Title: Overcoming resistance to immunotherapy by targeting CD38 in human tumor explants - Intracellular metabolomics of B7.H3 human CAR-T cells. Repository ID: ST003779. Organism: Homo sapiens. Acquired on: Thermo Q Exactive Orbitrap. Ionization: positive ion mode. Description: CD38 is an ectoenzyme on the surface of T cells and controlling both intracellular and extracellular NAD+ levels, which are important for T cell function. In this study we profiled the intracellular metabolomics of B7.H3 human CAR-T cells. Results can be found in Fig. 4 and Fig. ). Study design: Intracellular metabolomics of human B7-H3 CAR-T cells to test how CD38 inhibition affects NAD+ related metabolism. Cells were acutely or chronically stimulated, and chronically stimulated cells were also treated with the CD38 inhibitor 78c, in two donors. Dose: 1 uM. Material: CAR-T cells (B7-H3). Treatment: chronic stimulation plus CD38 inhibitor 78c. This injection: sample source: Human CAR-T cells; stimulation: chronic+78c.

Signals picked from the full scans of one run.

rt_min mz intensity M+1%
1.61 702.214 6.4e5 69
1.61 764.559 6.2e5 -
1.61 621.311 5.8e5 47
1.61 776.233 5.5e5 65
1.61 902.576 5.1e5 68
1.61 934.642 4.5e5 61
1.61 858.601 4.4e5 55
1.61 830.568 4.3e5 -
1.61 603.536 4.2e5 39
1.61 740.559 4.1e5 -
1.61 788.546 4.0e5 -
1.61 856.585 3.9e5 -
1.61 630.193 3.7e5 -
1.61 824.616 3.4e5 -
1.61 842.661 3.3e5 -
1.61 644.562 2.8e5 -
1.61 90.065 2.7e5 -
1.61 882.603 2.5e5 -
1.61 700.573 2.4e5 -
1.61 677.454 2.4e5 -
1.61 89.841 2.3e5 -
1.63 820.622 2.3e6 51
1.63 818.608 2.0e6 62
1.63 770.604 1.8e6 43
1.63 772.621 1.7e6 46
1.63 538.521 1.3e6 41
1.63 766.537 1.2e6 -
1.63 794.569 1.1e6 -
1.63 774.545 1.0e6 52
1.63 84.508 7.6e5 -
1.63 798.600 7.3e5 44
1.63 738.544 6.3e5 51
1.63 860.617 6.1e5 67
1.63 554.177 5.5e5 -
1.63 862.632 5.3e5 57
1.63 822.600 4.9e5 -
1.63 648.630 4.8e5 -
1.63 504.323 4.8e5 -
1.63 690.541 4.5e5 -
1.63 90.066 4.3e5 -
1.63 820.586 3.4e5 -
1.63 190.072 3.4e5 -
1.63 662.572 3.4e5 -
1.63 86.952 3.4e5 -
1.63 801.555 3.4e5 -
1.63 87.511 3.3e5 -
1.63 740.523 3.1e5 -
1.63 764.522 2.9e5 -
1.63 480.158 2.8e5 -
1.63 850.252 2.8e5 -
1.63 688.610 2.5e5 -
1.64 744.591 2.3e6 51
1.64 774.601 1.9e6 50
1.64 103.087 1.7e6 -
1.64 780.554 1.4e6 51
1.64 778.574 1.4e6 44
1.64 790.571 1.3e6 50
1.64 84.509 1.2e6 -
1.64 716.559 1.2e6 -
1.64 796.584 1.1e6 47
1.64 371.102 1.0e6 27
1.64 223.064 9.6e5 -
1.64 780.590 7.4e5 54
1.64 718.539 7.1e5 -
1.64 756.554 7.0e5 55
1.64 451.383 6.0e5 -
1.64 816.590 5.9e5 58
1.64 722.511 5.7e5 53
1.64 692.559 5.7e5 65
1.64 864.648 4.9e5 -
1.64 87.398 4.7e5 -
1.64 824.651 4.6e5 -
1.64 801.620 4.0e5 67
1.64 416.346 3.7e5 -
1.64 89.842 3.7e5 -
1.64 590.427 3.6e5 -
1.64 804.553 3.5e5 -
1.64 84.619 3.3e5 -
1.64 742.538 3.0e5 -
1.64 712.528 3.0e5 -
1.64 743.579 2.9e5 -
1.64 854.572 2.9e5 -
1.64 652.581 2.9e5 -
1.64 610.184 2.9e5 -
1.64 851.252 2.8e5 -
1.64 826.631 2.8e5 -
1.64 78.173 2.7e5 -
1.66 744.555 1.2e6 52
1.66 389.112 1.1e6 28
1.66 297.083 8.8e5 -
1.66 433.353 6.4e5 -
1.66 811.668 5.6e5 -
1.66 463.131 4.5e5 -
1.66 480.316 4.3e5 -
1.66 728.559 3.4e5 -
1.66 702.541 3.2e5 -
1.66 765.563 3.1e5 -
1.66 611.159 2.7e5 -
1.66 754.536 2.7e5 -
1.66 380.338 2.6e5 -
1.68 455.335 9.6e5 26
1.68 390.322 7.3e5 -
1.68 823.641 4.9e5 -
1.68 729.592 4.4e5 -
1.68 341.305 4.3e5 -
1.68 634.453 3.8e5 -
1.68 512.417 3.8e5 -
1.68 630.400 3.3e5 -
1.68 359.316 2.8e5 -
1.68 451.289 2.4e5 -
1.68 90.178 2.4e5 -
1.70 427.304 2.2e6 25
1.70 450.380 2.2e6 -
1.70 813.685 2.1e6 51
1.70 701.559 1.9e6 39
1.70 405.322 1.5e6 24
1.70 415.342 1.4e6 -
1.70 797.625 1.4e6 -
1.70 706.539 1.4e6 48
1.70 355.285 1.2e6 -
1.70 742.637 1.2e6 49
1.70 313.274 1.1e6 -
1.70 713.610 9.3e5 -
1.70 685.579 9.1e5 -
1.70 800.616 8.7e5 -
1.70 87.400 6.8e5 -
1.70 720.556 5.8e5 49
1.70 795.573 5.7e5 -
1.70 373.295 5.4e5 -
1.70 84.621 5.2e5 -
1.70 767.541 5.1e5 -
1.70 717.562 5.0e5 -
1.70 468.390 4.6e5 -
1.70 731.607 4.4e5 -
1.70 742.575 4.2e5 -
1.70 678.479 4.2e5 -
1.70 460.294 4.2e5 -
1.70 81.394 3.2e5 -
1.70 395.277 2.9e5 -
1.70 556.443 2.7e5 -
1.70 593.378 2.6e5 -
1.70 841.650 2.4e5 -
1.72 184.074 1.1e6 -
1.72 452.285 1.0e6 -
1.72 675.544 9.9e5 37
1.72 520.510 7.7e5 43
1.72 730.539 6.4e5 41
1.72 660.579 5.7e5 -
1.72 689.560 5.6e5 -
1.72 78.174 5.5e5 -
1.72 424.365 4.2e5 -
1.72 502.281 3.4e5 -
1.72 736.576 3.4e5 -
1.72 717.592 3.2e5 -
1.72 730.575 2.9e5 -
1.72 556.304 2.5e5 -
1.72 383.331 2.4e5 -
1.74 111.092 2.2e6 -
1.74 487.281 2.2e6 29
1.74 473.265 2.2e6 26
1.74 155.093 2.2e6 -
1.74 193.109 2.2e6 -
1.74 126.103 2.1e6 -
1.74 220.120 2.1e6 -
1.74 126.066 1.9e6 -
1.74 181.109 1.9e6 -
1.74 167.093 1.9e6 -
1.74 138.103 1.9e6 -
1.74 152.082 1.9e6 -
1.74 170.093 1.8e6 -
1.74 149.082 1.8e6 -
1.74 115.087 1.8e6 -
1.74 139.098 1.8e6 -
1.74 138.066 1.8e6 -
1.74 169.109 1.7e6 -
1.74 113.071 1.7e6 -
1.74 150.103 1.7e6 -
1.74 117.066 1.7e6 -
1.74 128.082 1.7e6 -
1.74 168.113 1.6e6 -
1.74 175.098 1.6e6 -
1.74 123.067 1.6e6 -
1.74 127.087 1.6e6 -
1.74 165.114 1.5e6 -
1.74 164.093 1.5e6 -
1.74 202.109 1.4e6 -
1.74 177.114 1.4e6 -
1.74 144.113 1.3e6 -
1.74 153.114 1.2e6 -
1.74 148.087 1.2e6 -
1.74 178.109 1.2e6 -
1.74 114.066 1.2e6 -
1.74 142.098 1.1e6 -
1.74 195.124 1.0e6 -
1.74 161.082 9.9e5 -
1.74 153.077 9.2e5 -
1.74 130.098 7.6e5 -
1.74 448.329 7.3e5 -
1.74 343.154 6.2e5 -
1.74 150.066 6.2e5 -
1.74 535.217 5.9e5 -
1.74 421.318 5.4e5 -
1.76 519.186 5.5e5 -
1.76 572.336 4.9e5 -
1.76 331.003 4.7e5 -
1.76 798.536 4.7e5 -
1.76 331.284 4.2e5 -
1.76 133.065 3.5e5 -
1.76 544.365 3.2e5 -
1.76 554.288 3.0e5 -
1.76 356.288 2.3e5 -
1.78 135.081 2.1e6 14
1.78 362.290 1.6e6 20
1.78 458.235 1.6e6 25
1.78 345.264 1.3e6 -
1.78 329.005 1.2e6 -
1.78 367.246 9.1e5 -
1.78 770.503 8.3e5 41
1.78 295.118 8.2e5 -
1.78 404.219 5.0e5 -
1.78 305.175 4.8e5 -
1.78 369.263 3.3e5 -
1.78 488.302 3.2e5 -
1.80 441.208 1.3e6 27
1.80 327.008 1.3e6 -
1.80 105.034 1.3e6 -
1.80 275.113 8.4e5 -
1.80 530.289 7.0e5 -
1.80 457.240 5.6e5 -
1.80 596.364 3.6e5 -
1.80 271.227 3.3e5 -
1.80 322.201 2.7e5 -
1.80 105.070 2.4e5 -
1.82 524.373 1.0e6 38
1.82 397.201 9.3e5 23
1.82 120.089 8.7e5 -
1.82 453.168 6.8e5 -
1.82 107.086 5.6e5 -
1.82 299.162 5.5e5 -
1.82 329.269 4.7e5 -
1.82 299.222 4.1e5 -
1.82 98.984 3.6e5 -
1.82 159.065 3.4e5 -
1.82 384.296 3.3e5 -
1.82 440.213 3.1e5 -
1.82 293.197 2.9e5 -
1.82 404.301 2.7e5 -
1.82 544.342 2.6e5 -
1.82 115.076 2.5e5 -
1.82 277.200 2.5e5 -
1.82 299.149 2.5e5 -
1.82 628.384 2.4e5 -
1.84 360.181 1.5e6 26
1.84 155.093 1.3e6 -
1.84 144.113 9.6e5 -
1.84 243.183 8.2e5 -
1.84 240.121 5.0e5 -
1.84 277.128 4.4e5 -
1.84 313.238 3.6e5 -
1.84 295.227 3.3e5 -
1.84 364.197 3.1e5 -
1.84 297.243 2.5e5 -
1.86 316.212 1.6e6 19
1.86 518.276 6.2e5 37
1.86 171.138 5.7e5 -
1.86 235.165 5.4e5 -
1.86 290.171 5.2e5 -
1.86 147.040 4.9e5 -
1.86 522.357 3.9e5 -
1.86 285.206 3.5e5 -
1.86 650.397 2.6e5 -
1.86 606.371 2.6e5 -
1.86 396.202 2.4e5 -
1.88 337.105 2.2e6 17
1.88 345.275 1.3e6 20
1.88 276.196 7.4e5 -
1.88 267.196 3.9e5 -
1.88 279.180 3.3e5 -
1.88 335.220 3.2e5 -
1.88 235.154 3.1e5 -
1.88 320.171 3.1e5 -
1.88 562.344 2.9e5 -
1.88 261.110 2.3e5 -
1.89 239.128 1.0e6 -
1.89 224.056 4.7e5 -
1.89 280.137 3.8e5 -
1.89 269.139 3.6e5 -
1.89 101.060 3.5e5 -
1.89 225.149 3.4e5 -
1.89 364.151 3.3e5 -
1.89 267.171 2.4e5 -
1.91 317.244 8.8e5 -
1.91 309.227 7.5e5 -
1.91 125.091 5.7e5 -
1.91 221.139 3.3e5 -
1.91 269.211 3.0e5 -
1.91 211.170 2.6e5 -
1.93 192.139 1.3e6 -
1.93 390.072 1.1e6 -
1.93 296.132 1.0e6 29
1.93 496.341 9.4e5 30
1.93 113.060 7.1e5 -
1.93 128.118 6.0e5 -
1.93 217.108 4.9e5 -
1.93 188.128 3.7e5 -
1.93 167.107 3.4e5 -
1.93 229.144 3.4e5 -
1.93 123.081 3.0e5 -
1.93 238.093 2.5e5 -
1.93 272.186 2.4e5 -
1.95 225.197 2.0e6 -
1.95 180.066 1.9e6 -
1.95 414.186 1.1e6 -
1.95 564.360 6.7e5 28
1.95 371.327 6.5e5 -
1.95 517.292 6.4e5 -
1.95 315.145 6.4e5 -
1.95 369.352 5.6e5 -
1.95 302.306 4.2e5 -
1.95 255.159 3.9e5 -
1.95 387.130 3.7e5 -
1.95 273.168 3.7e5 -
1.95 207.159 3.3e5 -
1.95 200.165 3.2e5 -
1.95 446.297 3.0e5 -
1.95 153.091 2.9e5 -
1.95 209.154 2.7e5 -
1.95 328.197 2.7e5 -
1.95 295.212 2.6e5 -
1.95 497.244 2.5e5 -
1.95 362.135 2.4e5 -
1.97 249.160 9.6e5 -
1.97 520.334 8.6e5 -
1.97 163.133 8.6e5 -
1.97 608.387 4.4e5 -
1.97 284.171 2.8e5 -
1.97 195.138 2.4e5 -
1.99 210.149 1.9e6 11
1.99 233.079 1.3e6 -
1.99 202.119 5.3e5 -
1.99 229.199 3.8e5 -
1.99 159.113 3.7e5 -
1.99 290.269 2.9e5 -
2.01 476.308 1.5e6 23
2.01 380.164 1.2e6 -
2.01 114.037 8.6e5 -
2.01 220.134 7.4e5 -
2.01 438.170 6.9e5 -
2.01 239.176 6.6e5 -
2.01 352.133 5.4e5 -
2.01 117.055 4.9e5 -
2.01 336.156 4.9e5 -
2.01 256.127 3.9e5 -
2.01 307.112 3.5e5 -
2.01 242.175 3.4e5 -
2.01 253.144 3.2e5 -
2.01 226.200 3.1e5 -
2.03 289.213 2.2e6 17
2.03 373.062 8.2e5 -
2.03 216.196 5.5e5 -
2.03 360.061 4.4e5 -
2.03 274.202 3.2e5 -
2.03 177.128 2.9e5 -
2.05 240.233 1.8e6 20
2.05 280.130 8.8e5 -
2.05 237.170 5.9e5 -
2.05 331.141 5.7e5 -
2.05 209.093 5.4e5 -
2.05 232.129 3.6e5 -
2.05 223.119 3.3e5 -
2.05 304.176 2.6e5 -
2.07 252.098 2.2e6 -
2.07 183.102 8.4e5 -
2.09 309.127 2.0e6 17
2.09 119.082 1.1e6 -
2.09 198.186 6.8e5 -
2.09 211.072 5.9e5 -
2.09 268.093 3.9e5 -
2.09 271.079 3.8e5 -
2.09 371.228 3.8e5 -
2.09 259.120 3.4e5 -
2.09 152.107 3.3e5 -
2.09 186.149 3.0e5 -
2.09 285.135 2.9e5 -
2.11 266.173 9.4e5 -
2.11 158.118 7.5e5 -
2.11 229.109 5.9e5 -
2.11 111.081 4.2e5 -
2.11 269.186 4.1e5 -
2.11 180.175 3.9e5 -
2.11 229.157 3.8e5 -
2.11 273.135 2.9e5 -
2.11 140.107 2.8e5 -
2.11 223.155 2.7e5 -
2.11 142.061 2.5e5 -
2.11 223.108 2.4e5 -
2.13 193.144 2.2e6 -
2.13 220.120 4.8e5 -
2.13 196.061 4.6e5 -
2.13 313.130 4.2e5 -
